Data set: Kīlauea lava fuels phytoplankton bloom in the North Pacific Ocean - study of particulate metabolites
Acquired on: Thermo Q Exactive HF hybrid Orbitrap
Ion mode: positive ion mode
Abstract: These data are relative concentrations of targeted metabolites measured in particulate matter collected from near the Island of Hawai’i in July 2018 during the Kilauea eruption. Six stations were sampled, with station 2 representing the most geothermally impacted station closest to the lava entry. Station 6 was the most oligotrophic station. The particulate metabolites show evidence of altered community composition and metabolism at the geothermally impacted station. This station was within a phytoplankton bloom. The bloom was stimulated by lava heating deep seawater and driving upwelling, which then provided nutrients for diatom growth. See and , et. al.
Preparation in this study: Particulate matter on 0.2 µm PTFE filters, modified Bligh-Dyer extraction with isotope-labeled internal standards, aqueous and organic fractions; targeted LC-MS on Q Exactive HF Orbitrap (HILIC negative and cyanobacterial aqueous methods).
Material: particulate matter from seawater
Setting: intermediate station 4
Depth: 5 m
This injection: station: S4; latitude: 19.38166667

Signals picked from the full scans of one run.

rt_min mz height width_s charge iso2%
6.82 148.1058 3.8e4 4 - -
6.82 152.9949 3.6e5 496 - -
6.82 188.5634 2.0e5 5 - -
6.82 420.2956 1.7e5 3 1 -
6.82 197.0201 4.9e4 6 - -
6.83 102.0916 6.7e4 3 - -
6.83 222.6065 6.0e4 11 - -
6.84 141.9831 4.0e4 4 - -
6.85 502.3012 4.1e4 3 - -
6.86 111.0205 5.9e5 2 - -
6.86 156.9906 2.5e5 3 - -
6.86 222.6081 5.1e4 3 - -
6.87 111.5220 5.8e4 1 - -
6.87 102.0258 5.1e4 27 - -
6.89 149.0234 2.2e5 3 - -
6.90 111.0206 6.1e5 5 - -
6.90 99.0141 5.1e4 5 - -
6.90 197.0200 4.4e4 3 - -
6.91 188.5634 1.8e5 2 - -
6.91 470.2963 1.1e5 2 - -
6.91 512.2856 3.9e4 3 - -
6.91 221.1536 3.8e4 20 - -
6.91 301.1788 3.9e4 3 - -
6.91 241.1435 3.6e4 2 - -
6.92 156.9907 2.6e5 4 - -
6.92 134.0903 1.2e5 3 - -
6.92 133.0841 1.1e5 3 - -
6.92 135.0964 5.3e4 2 - -
6.92 111.5220 4.5e4 5 - -
6.92 111.0210 5.0e5 1 - -
6.92 161.0057 4.4e4 5 - -
6.93 102.0425 4.8e4 6 - -
6.93 214.9861 3.9e4 10 - -
6.95 200.0328 5.2e4 85 - -
6.95 111.5219 5.0e4 3 - -
6.95 111.0206 5.4e5 2 - -
6.96 94.5460 2.3e5 32 - -
6.96 163.0754 9.9e4 4 - -
6.96 218.1571 8.9e4 21 - -
6.96 261.1097 5.6e4 4 - -
